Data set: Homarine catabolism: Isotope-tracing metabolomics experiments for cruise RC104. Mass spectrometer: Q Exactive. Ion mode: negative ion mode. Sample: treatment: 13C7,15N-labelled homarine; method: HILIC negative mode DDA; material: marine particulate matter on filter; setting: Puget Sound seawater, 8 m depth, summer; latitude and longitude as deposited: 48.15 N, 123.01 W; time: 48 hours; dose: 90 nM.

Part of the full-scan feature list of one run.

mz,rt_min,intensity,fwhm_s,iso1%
157.0108,22.77,2.0e4,35,-
93.0274,22.77,2.0e4,12,-
129.0545,22.79,1.9e4,21,-
174.9646,22.79,1.8e4,18,-
220.9440,22.79,1.4e4,23,-
263.9115,22.82,2.4e4,59,-
212.0253,22.82,1.7e4,60,-
160.9533,22.84,2.3e4,59,-
228.0694,22.84,2.3e4,134,-
174.0413,22.84,1.7e4,10,-
215.0930,22.86,1.9e4,27,-
132.0385,22.86,1.8e4,15,-
240.0888,22.86,1.5e4,13,-
212.1229,22.86,1.4e4,28,-
144.0191,22.86,1.3e4,18,-
163.0697,22.86,1.3e4,12,-
61.0168,22.88,6.2e4,12,-
242.4232,22.88,2.4e4,12,-
264.4122,22.88,1.7e4,16,-
61.0204,22.88,1.5e4,13,-
92.9660,22.88,1.4e4,11,-
61.1151,22.92,8.3e4,7,-
112.0221,22.92,1.5e4,19,-
152.0819,22.94,2.1e4,37,-
168.9601,22.94,2.1e4,35,-
271.9005,22.94,1.8e4,17,-
109.0224,22.94,1.4e4,11,-
103.0288,22.96,2.6e4,11,-
192.9626,22.96,2.4e4,27,-
146.0461,22.96,2.4e4,21,-
207.0517,22.96,2.2e4,22,-
61.0024,22.96,1.9e4,52,-
112.0265,22.96,1.9e4,12,-
246.0993,22.96,1.7e4,34,-
155.0353,22.96,1.5e4,15,-
61.0085,22.96,1.5e4,20,-
215.0676,22.96,1.5e4,13,-
134.0460,22.96,1.4e4,11,-
152.9825,22.99,6.4e4,67,-
230.1042,22.99,2.3e4,68,-
211.0731,22.99,1.5e4,8,-
229.0728,22.99,1.5e4,17,-
193.9723,23.01,2.6e4,37,-
156.9384,23.01,1.6e4,23,-
274.9214,23.01,1.6e4,11,-
164.9384,23.03,2.9e4,34,-
119.0431,23.03,1.6e4,11,-
296.8972,23.03,1.4e4,13,-
250.9219,23.05,2.2e4,17,-
212.1307,23.07,3.3e4,14,-
61.0364,23.07,2.8e4,31,-
248.9650,23.07,2.2e4,31,-
274.9090,23.07,2.1e4,9,-
103.0136,23.07,1.9e4,23,-
203.9282,23.07,1.6e4,11,-
149.9616,23.09,5.0e4,40,-
134.9599,23.09,3.0e4,50,-
109.0758,23.09,2.6e4,35,-
215.0821,23.09,1.8e4,21,-
192.9717,23.11,7.4e4,414,-
211.2790,23.11,4.9e4,11,-
166.0248,23.11,1.6e4,17,-
129.0909,23.13,2.9e4,50,-
261.9130,23.13,1.9e4,23,-
115.0055,23.13,1.7e4,9,-
157.0105,23.17,1.8e4,11,-
82.9999,23.17,1.8e4,6,-
108.0320,23.17,1.7e4,17,-
123.6935,23.17,1.4e4,50,-
90.9322,23.19,2.5e4,15,-
233.0673,23.19,1.8e4,8,-
98.9655,23.22,1.1e5,84,-
136.9389,23.22,4.2e4,8,-
211.2790,23.22,3.9e4,11,-
164.0568,23.22,3.2e4,15,-
116.9583,23.22,2.5e4,20,-
163.0697,23.22,2.4e4,14,-
106.0477,23.22,2.1e4,36,-
134.9847,23.22,1.4e4,6,-
94.9629,23.24,5.6e4,50,-
61.0203,23.24,1.9e4,19,-
138.9132,23.24,1.8e4,29,-
120.0271,23.24,1.7e4,11,-
113.0231,23.26,1.6e4,11,-
149.0822,23.28,2.2e4,6,-
119.0476,23.28,1.9e4,51,-
112.0220,23.28,1.8e4,11,-
93.0183,23.30,1.7e4,20,-
111.9877,23.32,2.0e4,10,-
225.0887,23.36,2.3e4,131,-
238.9481,23.38,7.6e4,15,-
83.9928,23.38,5.1e4,32,-
169.0510,23.38,3.6e4,31,-
143.0815,23.38,2.1e4,14,-
196.0621,23.38,1.9e4,23,-
248.9220,23.41,4.2e4,10,-
256.9108,23.41,2.9e4,8,-
239.9490,23.41,2.5e4,10,-
240.9457,23.41,2.4e4,10,-
106.0477,23.41,2.1e4,8,-
61.0082,23.41,1.7e4,15,-
89.9796,23.42,3.4e4,27,-
247.9117,23.42,3.3e4,8,-
158.0713,23.42,3.1e4,24,-
108.0078,23.42,2.4e4,19,-
61.0041,23.42,2.2e4,19,-
157.0103,23.42,1.9e4,17,-
258.0993,23.42,1.8e4,11,-
61.0168,23.44,9.9e4,6,-
125.0537,23.44,3.7e4,11,-
304.9202,23.44,3.7e4,17,-
185.0825,23.44,2.9e4,44,-
114.0548,23.44,2.2e4,29,-
131.0433,23.44,1.9e4,44,-
61.0364,23.46,5.0e4,16,-
292.9050,23.46,3.9e4,9,-
106.0470,23.46,3.5e4,12,-
407.8685,23.46,2.6e4,6,-
82.0479,23.46,2.2e4,36,-
259.9193,23.48,4.1e4,8,-
165.0660,23.48,3.1e4,25,-
353.8761,23.48,2.9e4,8,-
195.0879,23.48,2.6e4,17,-
122.0235,23.50,5.4e4,27,-
188.9536,23.50,5.4e4,40,-
398.8693,23.50,4.4e4,10,-
243.0996,23.50,3.2e4,38,-
80.0128,23.50,2.8e4,10,-
111.0380,23.50,2.5e4,11,-
227.0572,23.50,2.5e4,9,-
123.0663,23.50,2.5e4,18,-
153.0488,23.50,2.3e4,20,-
163.0251,23.50,2.1e4,20,-
156.0556,23.52,5.0e4,17,-
106.0158,23.52,4.1e4,14,-
325.8908,23.52,3.8e4,7,-
206.0565,23.52,3.8e4,13,-
136.0393,23.52,3.4e4,17,-
112.0265,23.52,3.0e4,18,-
300.8937,23.52,2.5e4,8,-
165.0489,23.52,2.2e4,12,-
114.9850,23.54,1.2e5,28,-
134.9843,23.54,4.5e4,17,-
102.9880,23.54,4.2e4,10,-
147.0188,23.54,3.4e4,27,-
121.0588,23.54,3.4e4,12,-
146.0237,23.54,2.9e4,13,-
151.0696,23.54,2.9e4,21,-
568.8127,23.54,2.7e4,5,-
98.0428,23.56,3.6e4,18,-
151.0332,23.56,2.6e4,10,-
132.0385,23.56,2.5e4,19,-
451.8515,23.58,5.3e4,8,-
129.0545,23.58,3.4e4,31,-
61.0259,23.60,4.3e4,10,-
228.0694,23.60,3.1e4,21,-
173.0823,23.61,8.3e4,34,-
223.0831,23.61,4.9e4,17,-
174.0299,23.61,4.0e4,23,-
240.0887,23.61,3.1e4,13,-
84.0208,23.61,2.7e4,7,-
115.0388,23.63,4.9e4,36,-
216.0520,23.63,3.4e4,6,-
280.9052,23.65,3.6e4,26,-
61.0136,23.65,3.3e4,24,-
152.0818,23.65,2.7e4,14,-
61.0359,23.66,9.2e4,49,-
126.0548,23.66,3.4e4,20,-
234.0991,23.66,3.0e4,8,-
119.0602,23.69,8.0e4,28,-
246.0992,23.69,6.3e4,17,-
95.9788,23.69,6.3e4,11,-
176.0820,23.69,5.5e4,31,-
114.0296,23.69,5.4e4,9,-
143.1066,23.69,4.8e4,22,-
123.0664,23.69,3.0e4,7,-
247.9302,23.70,1.2e5,44,-
212.0546,23.70,9.9e4,8,-
122.9577,23.70,4.5e4,7,-
85.0281,23.72,9.1e4,35,-
206.9366,23.72,7.9e4,20,-
74.9606,23.72,5.0e4,19,-
137.0709,23.72,4.7e4,24,-
248.0785,23.72,4.7e4,10,-
231.0883,23.72,3.5e4,29,-
61.9980,23.74,9.6e4,20,-
106.0158,23.74,9.0e4,16,-
206.0564,23.74,7.2e4,11,-
120.0272,23.74,5.9e4,18,-
139.0614,23.74,5.7e4,10,-
149.0822,23.74,5.0e4,18,-
229.0838,23.74,4.5e4,20,-
151.0695,23.74,4.2e4,8,-
241.0841,23.74,4.0e4,7,-
132.0291,23.74,3.9e4,18,-
230.0678,23.76,7.4e4,24,-
176.0649,23.76,4.8e4,22,-
107.0112,23.76,3.8e4,14,-
140.0342,23.78,9.2e4,17,-
164.0819,23.78,8.9e4,40,-
